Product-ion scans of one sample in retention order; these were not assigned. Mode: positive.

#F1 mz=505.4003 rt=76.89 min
#m/z,I(rel)
281.1536,0.06
283.1349,0.11
301.1409,0.04
361.3024,0.04
400.2986,0.04
417.1955,0.18
428.5258,0.06
429.3560,0.06
431.4713,0.05
445.3325,0.12
446.3952,0.04
447.3600,0.10
448.3919,0.05
449.1901,0.07
469.5634,0.12
487.5698,1.00
488.4685,0.06
497.0847,0.22

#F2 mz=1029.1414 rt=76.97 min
#m/z,I(rel)
615.7050,0.04
644.6058,0.04
701.8051,0.08
856.8680,0.06
862.9326,0.08
895.8492,0.04
944.4991,0.05
949.9730,0.04
968.0453,0.15
968.9240,0.17
969.9882,0.05
972.1808,0.10
983.1931,0.08
987.1929,0.07
992.7911,0.05
993.4520,0.06
1010.8247,0.37
1012.1182,1.00
1012.7283,0.05

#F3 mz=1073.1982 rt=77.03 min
#m/z,I(rel)
469.5116,0.04
578.8787,0.07
625.8617,0.07
631.5333,0.04
667.7904,0.05
671.8848,0.04
682.1331,0.04
717.0332,0.06
780.1096,0.04
785.9714,0.06
806.0292,0.05
814.8859,0.04
840.6376,0.04
846.8306,0.05
857.3210,0.08
869.9648,0.04
891.1379,0.04
902.7448,0.05
916.1631,0.05
928.1176,0.10
935.8112,0.04
940.7341,0.04
973.0074,0.10
976.2233,0.07
1010.1521,0.17
1013.2998,0.13
1014.0758,0.11
1015.0554,0.07
1018.3923,0.08
1026.4381,0.15
1037.3445,0.05
1043.5731,0.06
1055.2340,0.88
1056.3893,1.00

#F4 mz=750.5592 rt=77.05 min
#m/z,I(rel)
268.3274,0.06
338.3591,0.18
352.4075,0.10
359.3748,0.08
361.2817,0.12
364.4109,0.38
365.3479,0.07
387.4789,0.12
390.3389,0.45
392.4293,0.11
413.4485,0.07
492.2802,0.06
521.7994,0.07
540.1960,0.05
549.8591,0.09
577.0718,0.08
577.8784,0.51
578.8169,0.11
579.8748,0.16
596.8820,0.06
609.6918,0.08
614.7345,0.06
618.9918,0.07
626.8029,0.11
675.3163,0.06
679.8225,0.07
690.6139,0.16
692.7500,0.27
693.6082,0.07
707.2391,0.11
714.6375,0.08
715.7507,0.11
729.3883,0.05
731.9281,0.15
732.7472,1.00
733.8263,0.15

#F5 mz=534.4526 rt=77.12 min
#m/z,I(rel)
296.3206,0.12
446.5274,0.08
447.4445,0.06
449.4743,0.06
460.4558,0.08
473.9650,0.11
474.5752,0.09
475.6825,0.13
476.3386,0.20
478.5279,0.06
490.5990,0.06
498.7066,0.10
499.4697,0.10
501.4461,0.05
516.5297,1.00
517.4286,0.53
525.8726,0.07

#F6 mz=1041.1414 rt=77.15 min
#m/z,I(rel)
106.9614,0.06
116.0801,0.04
118.8465,0.05
165.0994,0.04
184.0740,0.11
223.7950,0.05
249.1026,0.05
293.3091,0.05
332.3823,0.05
349.9734,0.04
351.9408,0.05
356.3246,0.04
357.0527,0.05
417.2538,0.06
473.3951,0.04
525.3113,0.06
603.6048,0.05
662.3057,0.05
678.7925,0.05
708.4397,0.05
850.1804,0.05
886.6782,0.05
1041.1461,1.00

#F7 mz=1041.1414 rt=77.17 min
#m/z,I(rel)
312.3232,0.05
436.4128,0.05
464.5470,0.06
602.0204,0.06
628.0880,0.06
635.4889,0.05
715.0262,0.05
733.0455,0.05
772.0073,0.05
841.8679,0.06
871.6599,0.05
879.0446,0.04
894.2203,0.06
895.9775,0.06
912.1411,0.06
927.8612,0.05
939.1562,0.08
943.3597,0.06
944.2034,0.05
950.5050,0.04
956.2719,0.07
967.1423,0.06
967.9625,0.05
980.8485,0.08
981.5767,0.15
983.1475,0.17
984.4713,0.06
996.4666,0.08
997.2594,0.08
1006.2759,0.22
1007.3140,0.05
1011.3557,0.06
1012.3586,0.07
1023.2030,1.00
1024.2749,0.54
1029.9292,0.13

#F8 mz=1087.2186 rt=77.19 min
#m/z,I(rel)
478.7833,0.11
495.5948,0.13
630.4733,0.09
659.7949,0.09
679.6409,0.10
680.7982,0.10
689.6573,0.13
734.8013,0.12
756.9814,0.12
801.4166,0.09
805.0905,0.15
811.7109,0.09
835.7828,0.14
893.6622,0.10
905.1967,0.12
915.0160,0.13
915.9788,0.11
923.9338,0.17
928.1626,0.12
939.1373,0.09
941.8981,0.11
976.4219,0.09
1012.7922,0.10
1013.4358,0.12
1025.0786,0.13
1026.4164,0.16
1027.3008,0.28
1028.8353,0.18
1029.4779,0.10
1042.9852,0.11
1052.4572,0.19
1058.0319,0.15
1060.5806,0.10
1066.5266,0.14
1069.2964,0.76
1070.2694,1.00

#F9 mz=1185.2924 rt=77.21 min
#m/z,I(rel)
421.1258,0.11
425.7361,0.12
489.4886,0.07
598.8584,0.06
649.9315,0.07
698.4047,0.10
707.0207,0.07
750.8843,0.06
752.5631,0.11
782.0841,0.12
785.9373,0.07
829.7699,0.08
883.6466,0.15
917.9801,0.07
919.8245,0.07
921.2631,0.09
942.1000,0.08
1065.5649,0.07
1079.1196,0.07
1081.1271,0.09
1096.2523,0.08
1097.5065,0.12
1098.2056,0.13
1101.1562,0.14
1103.2969,0.10
1106.5557,0.11
1113.3708,0.13
1115.3684,0.06
1119.4121,0.07
1124.3004,0.11
1125.3427,0.20
1126.6648,0.09
1149.3784,0.16
1150.4777,0.13
1167.6227,1.00
1168.4779,0.51

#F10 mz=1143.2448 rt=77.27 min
#m/z,I(rel)
532.6849,0.06
554.5231,0.05
581.5209,0.05
658.7501,0.15
688.9393,0.04
737.8285,0.05
748.7742,0.11
759.4811,0.06
809.0453,0.07
809.8790,0.06
875.4020,0.11
889.0615,0.04
891.8204,0.20
899.0454,0.09
942.9213,0.10
954.2394,0.06
1011.0353,0.05
1016.0292,0.05
1022.8905,0.11
1030.5027,0.07
1031.3052,0.07
1046.5579,0.10
1069.1860,0.07
1082.7589,0.20
1083.4897,0.11
1099.4104,0.08
1107.0873,0.05
1113.9324,0.07
1116.2532,0.11
1125.4595,0.82
1126.4982,1.00

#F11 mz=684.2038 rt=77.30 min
#m/z,I(rel)
132.1380,0.15
149.0447,0.26
167.0553,0.08
221.0838,0.29
223.0634,0.06
225.0426,0.29
239.0945,0.20
281.0508,0.10
285.0093,0.20
299.0615,0.18
341.0174,0.44
355.0694,0.54
359.0282,1.00
400.9842,0.09
418.9956,0.08
429.0884,0.32
475.0028,0.05
552.6069,0.92

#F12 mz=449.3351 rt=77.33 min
#m/z,I(rel)
123.1664,0.05
141.1822,0.48
252.8771,0.06
289.3349,0.35
290.2315,0.64
291.2699,0.73
309.3404,0.26
315.2498,0.06
333.3618,0.04
361.3022,0.05
373.4355,0.04
374.8564,0.04
389.4447,0.15
390.1920,0.06
391.3435,0.25
405.4073,0.06
408.4597,0.05
431.4616,1.00
432.3805,0.20
433.2820,0.37
440.7164,0.12

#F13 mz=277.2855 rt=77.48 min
#m/z,I(rel)
132.0942,0.40
146.0972,1.00
203.0674,0.04
259.2501,0.12

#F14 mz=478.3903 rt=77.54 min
#m/z,I(rel)
292.1691,0.04
296.3652,0.04
334.3907,0.05
337.3651,0.04
383.3812,0.04
389.4598,0.05
391.3893,0.06
393.0277,0.11
404.2996,0.11
405.4461,0.05
418.3511,0.12
419.3862,0.23
420.4577,0.18
421.3629,0.07
435.4975,0.04
442.4951,0.10
443.4229,0.05
459.5316,0.09
460.4286,1.00
461.4094,0.52
469.7264,0.04

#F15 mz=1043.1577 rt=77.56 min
#m/z,I(rel)
267.1435,0.05
423.3138,0.05
507.4861,0.04
518.6022,0.04
701.7186,0.04
743.6602,0.05
779.6174,0.06
789.7129,0.11
834.7401,0.06
860.6409,0.06
885.0956,0.06
915.5676,0.06
921.8628,0.04
924.8896,0.10
926.9437,0.05
969.9440,0.05
971.9263,0.05
980.3647,0.04
983.0399,0.16
984.8633,0.10
985.7532,0.10
997.3507,0.05
1000.0828,0.04
1007.3982,0.09
1008.2458,0.06
1009.6467,0.05
1025.2506,1.00
1026.3491,0.46
1033.8523,0.07

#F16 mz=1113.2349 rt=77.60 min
#m/z,I(rel)
270.1831,0.08
441.3719,0.07
551.8733,0.08
598.2301,0.08
606.9323,0.07
629.7743,0.12
663.2877,0.07
696.8444,0.13
699.6365,0.15
745.7506,0.08
826.1019,0.09
828.9434,0.16
861.3247,0.09
921.3378,0.12
939.6790,0.10
951.0612,0.08
984.0024,0.08
1009.1835,0.09
1014.2230,0.12
1024.8717,0.07
1025.9576,0.13
1034.1494,0.10
1039.3516,0.08
1041.1749,0.10
1043.3853,0.15
1053.7266,0.48
1056.4077,0.08
1069.2562,0.11
1071.7238,0.14
1077.5363,0.27
1078.4924,0.10
1084.4373,0.09
1094.5486,0.21
1095.3722,1.00
1096.2362,0.18
1105.0986,0.08

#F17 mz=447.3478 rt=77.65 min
#m/z,I(rel)
99.1242,0.12
141.1147,0.60
149.0107,0.05
289.1513,1.00
307.2176,0.29
431.2181,0.13

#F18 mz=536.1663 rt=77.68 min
#m/z,I(rel)
149.0449,0.47
167.0555,0.16
221.0842,0.09
223.0636,0.10
239.0947,0.07
281.0512,0.54
299.0618,1.00
341.0176,0.08
344.9762,0.21
359.0286,0.17
415.0366,0.44
417.8572,0.08
476.8702,0.09

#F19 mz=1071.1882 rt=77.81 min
#m/z,I(rel)
521.5965,0.09
549.4302,0.06
601.9081,0.06
603.6516,0.06
632.6167,0.05
694.8083,0.05
703.4457,0.10
723.6088,0.05
733.0652,0.08
757.7675,0.08
873.0485,0.07
883.8690,0.05
913.3716,0.14
938.9733,0.21
941.2819,0.06
979.9224,0.07
981.3831,0.06
984.1274,0.09
986.1361,0.06
994.0577,0.08
997.9900,0.10
999.1979,0.07
1003.9119,0.07
1009.6163,0.07
1010.3068,0.09
1011.1125,0.20
1012.3281,0.22
1013.0708,0.07
1017.4086,0.06
1026.5219,0.09
1027.2422,0.10
1042.4564,0.06
1044.2765,0.07
1053.2335,1.00
1054.4299,0.75
1055.3447,0.08

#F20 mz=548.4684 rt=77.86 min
#m/z,I(rel)
120.9950,0.81
129.9453,0.57
133.0856,0.99
202.1014,0.50
249.1375,0.57
310.8176,0.54
354.2430,0.58
511.3521,0.60
530.4998,1.00

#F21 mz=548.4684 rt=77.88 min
#m/z,I(rel)
282.2796,0.08
305.3329,0.05
339.2847,0.04
362.4026,0.06
380.3688,0.06
391.3703,0.05
418.2426,0.08
461.1056,0.11
463.3961,0.08
471.4844,0.08
475.5149,0.76
485.7914,0.06
488.6801,0.15
489.4035,0.21
490.4453,0.14
503.5038,0.04
512.8759,0.21
529.9094,0.17
530.6077,1.00
531.5331,0.97
539.6874,0.13

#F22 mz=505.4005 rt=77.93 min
#m/z,I(rel)
221.0987,0.04
281.1137,0.13
283.1371,0.14
345.3433,0.06
409.2082,0.04
417.3019,0.08
418.4460,0.04
419.3238,0.05
431.4293,0.07
445.4638,0.17
447.4187,0.30
461.5246,0.04
463.5591,0.06
469.5471,0.09
487.5217,1.00
488.3219,0.17
489.0985,0.13
497.0323,0.15

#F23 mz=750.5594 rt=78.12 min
#m/z,I(rel)
324.3819,0.05
364.2402,0.54
389.2731,0.06
390.3521,0.33
392.3759,0.13
393.1703,0.05
472.4773,0.05
478.6798,0.05
523.4277,0.05
546.2897,0.05
594.7794,0.08
595.8521,0.43
596.8318,0.35
609.7522,0.19
621.1644,0.06
626.7166,0.26
639.7834,0.07
656.6025,0.06
661.5867,0.06
663.7405,0.10
665.5332,0.20
676.5408,0.08
678.6106,0.06
690.5516,0.31
692.5375,0.19
695.0635,0.05
704.8674,0.07
706.8345,0.15
707.7014,0.16
714.5574,0.12
715.6615,0.10
718.6702,0.12
719.9124,0.08
731.8021,0.13
732.7729,1.00
733.7335,0.62

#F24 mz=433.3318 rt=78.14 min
#m/z,I(rel)
141.1365,0.10
209.0069,0.06
211.0019,0.10
275.2771,0.20
289.1796,0.24
293.2250,0.08
307.3267,0.06
319.0287,0.14
320.9725,1.00
322.0105,0.07
322.9731,0.74
324.0188,0.08
345.2070,0.04
416.4428,0.13

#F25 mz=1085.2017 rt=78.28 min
#m/z,I(rel)
312.3033,0.12
517.4730,0.16
590.7104,0.13
632.7307,0.13
737.2982,0.15
761.1125,0.12
781.7076,0.13
785.1261,0.17
823.8766,0.13
843.8090,0.11
854.0278,0.15
856.1133,0.09
862.9391,0.10
909.8796,0.09
912.8667,0.10
950.8943,0.14
953.0378,0.12
966.9819,0.20
968.0922,0.11
973.8268,0.12
980.9797,0.11
981.7014,0.17
1014.1698,0.09
1025.2820,0.37
1026.0424,0.30
1029.3351,0.21
1030.0458,0.09
1040.5813,0.13
1049.0177,0.31
1050.4003,0.18
1052.0116,0.13
1052.7938,0.13
1057.7954,0.11
1067.3806,0.83
1068.1954,1.00
1068.8281,0.21

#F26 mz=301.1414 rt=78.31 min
#m/z,I(rel)
112.9162,0.11
129.1006,0.07
173.2239,0.04
178.9333,0.04
184.1978,0.04
205.1990,0.05
213.2519,0.18
215.0859,0.08
240.3047,0.36
241.2007,0.23
246.1287,0.05
255.2237,0.14
265.3028,0.17
266.2736,0.05
278.2211,0.04
283.2712,1.00
284.3276,0.58

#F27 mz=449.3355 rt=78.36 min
#m/z,I(rel)
123.1451,0.05
141.0670,0.37
142.1036,0.26
143.1483,0.13
289.0869,0.26
290.1706,0.47
291.1562,0.65
307.3226,0.09
308.2777,0.18
309.2085,0.15
347.3332,0.04
389.3601,0.15
391.3586,0.11
405.3034,0.04
413.3870,0.07
414.3348,0.05
421.5184,0.06
431.3896,1.00
432.3470,0.14
433.1335,0.29

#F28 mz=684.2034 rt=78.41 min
#m/z,I(rel)
132.1380,0.16
149.0446,0.43
167.0552,0.14
221.0839,0.33
223.0633,0.07
225.0425,0.42
239.0943,0.22
281.0509,0.13
285.0092,0.39
296.3309,0.09
299.0613,0.21
324.9867,0.05
341.0173,0.41
355.0693,0.30
359.0280,1.00
400.9841,0.11
418.9949,0.08
429.0891,0.06
552.6066,0.80

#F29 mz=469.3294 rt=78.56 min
#m/z,I(rel)
213.1852,0.14
297.3070,0.11
329.2476,0.92
385.2872,0.14
409.3500,0.64
410.2909,0.28
411.3948,0.25
427.3506,0.17
433.3947,0.19
450.5275,0.24
451.3998,1.00
452.4091,0.89
461.0243,0.19

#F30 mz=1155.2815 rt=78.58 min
#m/z,I(rel)
376.3426,0.35
441.6940,0.51
515.3851,0.21
576.9503,0.17
659.8033,0.34
771.4357,0.43
780.5477,0.18
791.6055,0.29
806.9955,0.27
818.1237,0.31
889.2354,0.17
894.2671,0.20
910.0076,0.27
912.0354,0.20
925.9191,0.42
946.6996,1.00
958.2407,0.22
983.1436,0.43
997.1232,0.37
1042.8572,0.35
1049.2354,0.31
1050.1838,0.21
1067.8362,0.55
1073.2904,0.53
1077.4316,0.18
1079.6018,0.52
1095.1960,0.96
1097.1359,0.39
1100.1073,0.18
1109.2104,0.39
1111.3306,0.22
1119.6719,0.30
1122.3768,0.34
1123.6282,0.25
1137.5743,0.42
1138.2915,0.70

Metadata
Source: Homo sapiens
Instrument: LTQ Orbitrap Velos
Treatment: mock infection (control)
Method: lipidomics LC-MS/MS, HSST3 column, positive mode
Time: 12 h
Material: primary lung fibroblasts
Data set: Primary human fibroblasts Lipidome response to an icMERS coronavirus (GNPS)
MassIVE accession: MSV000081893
